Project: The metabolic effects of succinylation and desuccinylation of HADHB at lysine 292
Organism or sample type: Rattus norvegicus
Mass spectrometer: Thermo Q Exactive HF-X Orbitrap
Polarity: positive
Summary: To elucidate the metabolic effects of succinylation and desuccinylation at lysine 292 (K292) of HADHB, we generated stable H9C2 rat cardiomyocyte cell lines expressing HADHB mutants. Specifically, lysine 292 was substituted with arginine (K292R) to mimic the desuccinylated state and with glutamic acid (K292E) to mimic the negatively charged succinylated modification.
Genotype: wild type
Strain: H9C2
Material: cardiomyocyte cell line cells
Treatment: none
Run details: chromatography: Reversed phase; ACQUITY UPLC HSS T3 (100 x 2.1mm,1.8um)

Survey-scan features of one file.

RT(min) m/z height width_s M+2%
2.57 267.0430 9.6e5 17 -
2.57 786.1679 9.5e5 7 -
2.57 345.2130 8.6e5 4 -
2.58 390.2242 2.0e6 4 -
2.58 411.2270 1.5e6 5 -
2.58 375.2188 1.3e6 11 -
2.58 338.6893 1.2e6 4 -
2.58 368.0953 8.1e5 5 -
2.59 518.6090 1.5e6 5 -
2.59 354.7081 1.1e6 7 -
2.59 187.1442 9.0e5 5 -
2.60 314.7052 4.4e6 6 -
2.60 491.2530 2.4e6 4 -
2.60 330.8400 2.1e6 4 -
2.60 372.2200 2.0e6 5 -
2.60 279.6840 1.4e6 5 -
2.60 709.9351 1.0e6 8 -
2.62 373.9644 4.5e6 5 -
2.62 286.4225 1.4e6 5 -
2.62 374.5379 9.4e5 3 -
2.63 321.1310 5.5e6 5 -
2.63 374.2179 4.3e6 4 -
2.63 504.2835 2.4e6 5 -
2.63 498.2849 1.5e6 4 -
2.63 356.7029 1.5e6 6 -
2.63 474.9326 1.3e6 4 -
2.63 356.4516 1.2e6 8 -
2.63 311.8334 1.1e6 5 -
2.63 171.1126 1.0e6 5 -
2.64 120.0812 7.6e6 8 -
2.64 201.1477 2.2e6 6 -
2.64 510.0510 2.1e6 4 -
2.64 406.1983 1.7e6 5 -
2.64 215.0892 1.4e6 7 -
2.64 358.2044 1.4e6 8 -
2.64 375.0185 1.1e6 15 -
2.64 466.2662 9.2e5 7 -
2.64 391.6928 8.9e5 4 -
2.64 612.1815 8.7e5 11 -
2.64 277.4980 7.8e5 6 -
2.65 237.1295 3.1e6 5 -
2.65 213.1430 2.7e6 7 -
2.65 362.2233 2.5e6 6 -
2.65 510.2482 2.4e6 4 -
2.65 405.9472 1.9e6 4 -
2.65 510.4497 1.7e6 7 -
2.65 584.7950 1.6e6 4 -
2.65 609.3065 1.5e6 5 -
2.65 402.2341 1.4e6 5 -
2.65 478.2656 1.2e6 4 -
2.65 428.7462 1.2e6 4 -
2.65 420.5752 1.1e6 4 -
2.65 247.6522 1.0e6 4 -
2.65 513.7872 9.8e5 4 -
2.65 401.2860 8.5e5 4 -
2.65 459.2670 8.4e5 3 -
2.67 141.0913 2.5e6 17 -
2.67 319.2104 1.6e6 10 -
2.67 436.1450 1.4e6 13 -
2.67 547.3078 1.1e6 3 -
2.67 377.2110 1.0e6 5 -
2.67 424.8937 1.0e6 4 -
2.67 103.0548 9.8e5 16 -
2.67 541.2653 8.8e5 3 -
2.68 268.8256 6.0e6 5 -
2.68 402.7359 3.5e6 5 -
2.68 409.2303 3.4e6 4 -
2.68 410.7313 2.5e6 4 -
2.68 410.4801 2.5e6 4 -
2.68 181.0835 2.2e6 7 -
2.68 495.7372 1.8e6 7 -
2.68 209.1387 1.3e6 5 -
2.68 295.0181 1.2e6 7 -
2.68 119.0353 1.0e6 4 -
2.68 388.2044 9.4e5 8 -
2.68 264.1805 9.0e5 3 -
2.68 408.2140 8.9e5 4 -
2.68 320.0780 8.9e5 4 -
2.69 579.2950 3.2e6 6 -
2.69 281.8419 2.4e6 4 -
2.69 760.3890 1.5e6 5 -
2.69 363.9644 9.6e5 6 -
2.69 519.2753 7.9e5 8 -
2.70 246.1703 4.3e6 7 -
2.70 573.2788 3.7e6 4 -
2.70 245.1000 2.6e6 6 -
2.70 361.2128 2.6e6 5 -
2.70 448.2574 2.4e6 6 -
2.70 284.8296 2.4e6 4 -
2.70 712.3596 2.2e6 8 -
2.70 346.1972 2.1e6 8 -
2.70 568.3235 1.9e6 4 -
2.70 259.1709 1.1e6 3 -
2.70 431.2252 1.1e6 8 -
2.70 240.1442 9.6e5 5 -
2.70 95.0444 9.5e5 23 -
2.70 251.0472 8.9e5 25 -
2.72 89.5073 5.8e6 115 -
2.72 318.2015 3.1e6 4 -
2.72 153.1389 2.1e6 7 -
